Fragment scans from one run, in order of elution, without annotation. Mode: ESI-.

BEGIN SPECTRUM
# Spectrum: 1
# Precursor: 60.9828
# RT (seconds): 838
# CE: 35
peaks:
60.9673, 1
60.9919, 100
61.0174, 1
END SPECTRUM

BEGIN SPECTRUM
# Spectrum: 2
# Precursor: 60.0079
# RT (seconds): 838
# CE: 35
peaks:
59.9840, 77
60.0078, 100
END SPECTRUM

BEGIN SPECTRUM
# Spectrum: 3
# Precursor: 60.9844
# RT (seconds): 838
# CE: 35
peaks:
60.9663, 1
60.9919, 100
61.0164, 1
END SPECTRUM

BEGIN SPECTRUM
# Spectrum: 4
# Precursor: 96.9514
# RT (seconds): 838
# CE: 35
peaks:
79.9562, 100
END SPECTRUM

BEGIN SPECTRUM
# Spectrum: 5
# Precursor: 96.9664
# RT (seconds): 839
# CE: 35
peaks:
79.9562, 100
END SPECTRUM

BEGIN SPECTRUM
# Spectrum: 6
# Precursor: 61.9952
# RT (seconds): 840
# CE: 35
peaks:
61.9871, 100
61.9950, 17
END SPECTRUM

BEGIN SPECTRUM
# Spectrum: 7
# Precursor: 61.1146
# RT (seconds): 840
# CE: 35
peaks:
60.9919, 100
END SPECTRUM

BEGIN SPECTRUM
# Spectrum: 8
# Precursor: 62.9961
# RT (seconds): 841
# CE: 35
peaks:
62.9961, 100
END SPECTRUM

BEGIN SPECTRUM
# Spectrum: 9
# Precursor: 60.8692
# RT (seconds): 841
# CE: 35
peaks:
60.9919, 100
END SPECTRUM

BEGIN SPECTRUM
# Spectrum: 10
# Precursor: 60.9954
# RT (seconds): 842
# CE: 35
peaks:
60.9919, 100
END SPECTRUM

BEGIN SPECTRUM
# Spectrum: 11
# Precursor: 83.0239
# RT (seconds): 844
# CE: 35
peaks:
54.0659, 2
68.0004, 2
80.9114, 2
83.0239, 100
END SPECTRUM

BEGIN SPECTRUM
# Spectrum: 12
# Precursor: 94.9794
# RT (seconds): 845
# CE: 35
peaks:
76.9688, 100
94.9794, 44
END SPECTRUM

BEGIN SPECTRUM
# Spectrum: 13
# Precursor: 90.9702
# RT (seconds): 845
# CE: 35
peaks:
50.0023, 27
59.9661, 12
64.0181, 5
74.9896, 100
75.9611, 4
90.9702, 92
END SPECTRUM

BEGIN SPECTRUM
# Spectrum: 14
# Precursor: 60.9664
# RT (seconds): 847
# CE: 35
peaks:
60.9918, 100
END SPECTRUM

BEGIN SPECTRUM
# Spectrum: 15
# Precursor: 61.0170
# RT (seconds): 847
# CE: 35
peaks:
60.9919, 100
END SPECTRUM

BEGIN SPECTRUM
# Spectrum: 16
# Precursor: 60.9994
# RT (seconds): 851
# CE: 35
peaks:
60.9919, 100
END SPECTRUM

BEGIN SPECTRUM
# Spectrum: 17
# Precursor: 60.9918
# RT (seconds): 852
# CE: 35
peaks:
60.9919, 100
END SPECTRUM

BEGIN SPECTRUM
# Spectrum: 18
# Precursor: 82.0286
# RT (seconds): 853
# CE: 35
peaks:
55.0528, 9
65.9973, 14
66.0084, 17
82.0287, 100
END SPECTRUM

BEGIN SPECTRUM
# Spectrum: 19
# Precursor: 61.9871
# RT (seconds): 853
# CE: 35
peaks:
61.9871, 100
61.9950, 16
END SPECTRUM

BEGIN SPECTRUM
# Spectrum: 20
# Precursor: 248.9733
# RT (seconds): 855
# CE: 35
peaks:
217.7199, 1
248.9732, 100
END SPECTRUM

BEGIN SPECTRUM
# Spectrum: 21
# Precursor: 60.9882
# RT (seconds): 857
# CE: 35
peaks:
60.9919, 100
END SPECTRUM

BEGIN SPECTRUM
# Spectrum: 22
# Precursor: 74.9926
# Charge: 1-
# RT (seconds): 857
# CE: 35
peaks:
59.9061, 1
59.9365, 1
59.9660, 3
74.9926, 100
END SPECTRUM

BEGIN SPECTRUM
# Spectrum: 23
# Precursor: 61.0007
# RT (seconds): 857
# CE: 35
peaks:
60.9919, 100
END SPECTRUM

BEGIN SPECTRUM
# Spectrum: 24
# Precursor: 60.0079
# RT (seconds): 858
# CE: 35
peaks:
59.9840, 62
60.0078, 100
END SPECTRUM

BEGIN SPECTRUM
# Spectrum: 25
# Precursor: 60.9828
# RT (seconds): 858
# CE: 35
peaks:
60.9919, 100
END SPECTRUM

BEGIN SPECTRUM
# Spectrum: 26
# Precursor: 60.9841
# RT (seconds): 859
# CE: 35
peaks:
60.9918, 100
END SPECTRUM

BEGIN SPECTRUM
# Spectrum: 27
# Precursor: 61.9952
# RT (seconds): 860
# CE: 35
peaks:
61.9871, 100
61.9950, 15
END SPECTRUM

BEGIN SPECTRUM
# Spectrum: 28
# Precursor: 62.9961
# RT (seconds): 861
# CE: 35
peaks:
62.9961, 100
END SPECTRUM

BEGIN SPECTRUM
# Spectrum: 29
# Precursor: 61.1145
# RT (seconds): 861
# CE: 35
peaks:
60.9919, 100
END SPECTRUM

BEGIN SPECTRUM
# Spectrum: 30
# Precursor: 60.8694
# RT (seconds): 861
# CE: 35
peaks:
60.9919, 100
END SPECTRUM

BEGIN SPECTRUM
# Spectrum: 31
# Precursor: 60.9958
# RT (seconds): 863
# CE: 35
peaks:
60.9918, 100
END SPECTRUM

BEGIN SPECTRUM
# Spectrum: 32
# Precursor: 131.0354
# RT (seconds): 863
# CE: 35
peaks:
65.0132, 23
87.0440, 11
89.0133, 48
131.0353, 100
END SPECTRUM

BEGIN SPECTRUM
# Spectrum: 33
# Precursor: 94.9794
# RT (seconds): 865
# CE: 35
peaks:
76.9688, 100
94.9794, 48
END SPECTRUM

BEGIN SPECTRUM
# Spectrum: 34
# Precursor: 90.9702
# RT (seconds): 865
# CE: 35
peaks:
50.0023, 33
59.9661, 8
64.0179, 3
74.9895, 85
90.9702, 100
END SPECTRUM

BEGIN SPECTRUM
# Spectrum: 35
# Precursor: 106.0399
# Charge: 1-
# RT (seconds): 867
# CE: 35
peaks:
52.9786, 1
59.9953, 1
64.0180, 12
65.0133, 16
106.0399, 100
END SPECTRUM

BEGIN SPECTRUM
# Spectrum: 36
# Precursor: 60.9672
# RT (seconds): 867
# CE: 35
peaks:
60.9918, 100
END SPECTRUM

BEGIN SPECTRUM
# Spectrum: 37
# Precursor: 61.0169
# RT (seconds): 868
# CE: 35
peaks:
60.9919, 100
END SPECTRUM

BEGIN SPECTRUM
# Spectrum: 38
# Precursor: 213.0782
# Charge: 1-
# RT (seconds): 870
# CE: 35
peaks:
63.9612, 16
64.9690, 39
65.9684, 3
92.0494, 6
93.0527, 5
136.0428, 5
137.0463, 3
141.0004, 4
142.0043, 5
146.0966, 2
147.0999, 15
148.1124, 2
149.1156, 26
156.0119, 2
157.0151, 4
213.0781, 100
END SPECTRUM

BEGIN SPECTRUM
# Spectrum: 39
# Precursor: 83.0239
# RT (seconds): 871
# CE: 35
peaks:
59.0829, 1
68.0005, 3
74.9157, 2
83.0239, 100
END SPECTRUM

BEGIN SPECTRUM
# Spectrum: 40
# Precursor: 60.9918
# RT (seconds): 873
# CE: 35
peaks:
60.9919, 100
END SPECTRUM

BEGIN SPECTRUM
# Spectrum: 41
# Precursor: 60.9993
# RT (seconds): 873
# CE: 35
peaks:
60.9919, 100
END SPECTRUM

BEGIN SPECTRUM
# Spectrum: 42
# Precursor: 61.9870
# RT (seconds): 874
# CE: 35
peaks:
61.9871, 100
61.9950, 17
END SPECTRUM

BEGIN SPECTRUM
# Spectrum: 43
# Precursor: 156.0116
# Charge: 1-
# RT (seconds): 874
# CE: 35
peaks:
78.9721, 4
79.9800, 5
92.0494, 69
156.0116, 100
END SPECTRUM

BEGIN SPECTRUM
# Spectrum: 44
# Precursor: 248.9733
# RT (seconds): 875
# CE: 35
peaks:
248.9732, 100
END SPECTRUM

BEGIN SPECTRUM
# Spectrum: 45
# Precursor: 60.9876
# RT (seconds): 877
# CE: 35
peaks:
60.9919, 100
END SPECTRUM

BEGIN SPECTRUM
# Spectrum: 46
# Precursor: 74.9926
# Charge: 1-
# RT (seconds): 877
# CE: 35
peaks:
51.9105, 1
59.9661, 4
60.9733, 1
74.9926, 100
END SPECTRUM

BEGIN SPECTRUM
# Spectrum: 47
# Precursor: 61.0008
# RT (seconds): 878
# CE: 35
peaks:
60.9919, 100
END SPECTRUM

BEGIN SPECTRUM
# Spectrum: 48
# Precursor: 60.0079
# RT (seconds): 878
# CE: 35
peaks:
59.9841, 52
60.0079, 100
END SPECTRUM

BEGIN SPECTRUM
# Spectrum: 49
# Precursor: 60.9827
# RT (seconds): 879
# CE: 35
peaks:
60.9919, 100
END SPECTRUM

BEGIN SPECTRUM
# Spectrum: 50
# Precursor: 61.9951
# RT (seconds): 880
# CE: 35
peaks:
61.9871, 100
61.9950, 16
END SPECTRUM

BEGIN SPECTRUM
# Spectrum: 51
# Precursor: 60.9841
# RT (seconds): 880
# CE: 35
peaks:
60.9919, 100
END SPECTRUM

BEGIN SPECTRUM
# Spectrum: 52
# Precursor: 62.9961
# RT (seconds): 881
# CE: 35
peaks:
62.9961, 100
END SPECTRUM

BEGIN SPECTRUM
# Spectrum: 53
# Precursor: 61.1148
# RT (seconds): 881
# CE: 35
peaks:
60.9918, 100
END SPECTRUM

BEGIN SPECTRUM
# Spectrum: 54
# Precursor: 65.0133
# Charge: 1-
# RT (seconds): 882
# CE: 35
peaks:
53.2534, 2
53.8939, 2
54.1707, 2
63.4642, 2
65.0133, 100
END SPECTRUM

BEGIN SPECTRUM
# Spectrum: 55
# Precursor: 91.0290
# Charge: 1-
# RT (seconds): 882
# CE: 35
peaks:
50.0024, 28
59.9660, 9
74.9896, 100
75.9611, 6
91.0290, 65
END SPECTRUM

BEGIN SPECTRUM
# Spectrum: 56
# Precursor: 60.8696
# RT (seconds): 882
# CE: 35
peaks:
60.9919, 100
END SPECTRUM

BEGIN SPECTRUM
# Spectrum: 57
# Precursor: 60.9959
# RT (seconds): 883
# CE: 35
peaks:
60.9919, 100
END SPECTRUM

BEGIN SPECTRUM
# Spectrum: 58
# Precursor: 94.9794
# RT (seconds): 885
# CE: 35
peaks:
76.9688, 100
94.9794, 49
END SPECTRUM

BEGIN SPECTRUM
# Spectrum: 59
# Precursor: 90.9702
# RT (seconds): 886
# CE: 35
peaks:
50.0024, 29
59.9661, 11
64.0180, 4
74.9896, 81
90.9702, 100
END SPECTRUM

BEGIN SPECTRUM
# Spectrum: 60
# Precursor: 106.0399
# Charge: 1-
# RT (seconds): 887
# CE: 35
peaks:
59.9953, 1
64.0180, 18
65.0133, 21
71.0623, 1
92.9465, 1
102.1296, 1
106.0399, 100
END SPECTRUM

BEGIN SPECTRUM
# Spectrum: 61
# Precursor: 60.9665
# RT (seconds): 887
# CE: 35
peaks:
60.9919, 100
END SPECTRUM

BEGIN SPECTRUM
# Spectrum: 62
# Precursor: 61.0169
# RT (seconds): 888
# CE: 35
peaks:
60.9919, 100
END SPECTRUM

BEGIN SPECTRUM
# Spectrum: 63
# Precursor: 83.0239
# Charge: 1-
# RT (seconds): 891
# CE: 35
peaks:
68.0004, 4
83.0239, 100
END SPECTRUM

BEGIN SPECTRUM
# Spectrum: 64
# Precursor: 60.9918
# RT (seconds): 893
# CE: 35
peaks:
60.9919, 100
END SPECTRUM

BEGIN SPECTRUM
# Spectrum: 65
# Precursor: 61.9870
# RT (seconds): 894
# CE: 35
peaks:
61.9871, 100
61.9950, 15
END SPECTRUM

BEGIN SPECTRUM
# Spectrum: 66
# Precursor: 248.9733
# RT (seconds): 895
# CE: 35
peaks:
217.7201, 1
248.9732, 100
END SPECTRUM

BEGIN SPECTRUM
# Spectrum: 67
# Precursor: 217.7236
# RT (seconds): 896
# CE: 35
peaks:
50.8559, 87
53.2400, 92
58.5950, 81
71.1138, 86
71.3295, 81
74.5078, 88
104.9428, 87
107.3871, 85
116.7527, 91
121.8186, 88
128.8302, 100
138.4942, 94
END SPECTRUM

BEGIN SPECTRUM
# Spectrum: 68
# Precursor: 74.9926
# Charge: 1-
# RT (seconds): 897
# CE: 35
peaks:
54.9731, 1
59.9661, 3
63.9251, 1
74.9926, 100
END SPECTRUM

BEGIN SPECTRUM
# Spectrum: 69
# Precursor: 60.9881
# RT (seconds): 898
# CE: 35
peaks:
60.9918, 100
END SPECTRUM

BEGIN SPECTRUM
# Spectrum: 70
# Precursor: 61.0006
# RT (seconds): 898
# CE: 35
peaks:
60.9918, 100
END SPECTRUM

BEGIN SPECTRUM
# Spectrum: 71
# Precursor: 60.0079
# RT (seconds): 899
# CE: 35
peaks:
59.9840, 63
60.0078, 100
END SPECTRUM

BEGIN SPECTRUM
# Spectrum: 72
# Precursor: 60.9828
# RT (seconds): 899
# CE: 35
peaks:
60.9919, 100
END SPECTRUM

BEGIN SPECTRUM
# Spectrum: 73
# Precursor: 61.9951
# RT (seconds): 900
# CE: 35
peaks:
61.9871, 100
61.9951, 17
END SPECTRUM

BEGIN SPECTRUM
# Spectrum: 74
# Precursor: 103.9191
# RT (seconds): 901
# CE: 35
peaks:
50.4599, 14
51.9612, 15
55.2969, 15
61.0953, 12
68.7536, 14
85.7087, 16
101.1420, 12
103.9191, 100
END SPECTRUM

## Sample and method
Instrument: Thermo Scientific Q Exactive
This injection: run type: pooled QC; ms instrument: QE HF Orbitrap; lc column type: HILIC; has internal standards: FALSE; material: Suspended Marine Particulate Matter; dilution factor: 1
Title: Glycine betaine uptake and metabolism in marine microbial communities
Accession: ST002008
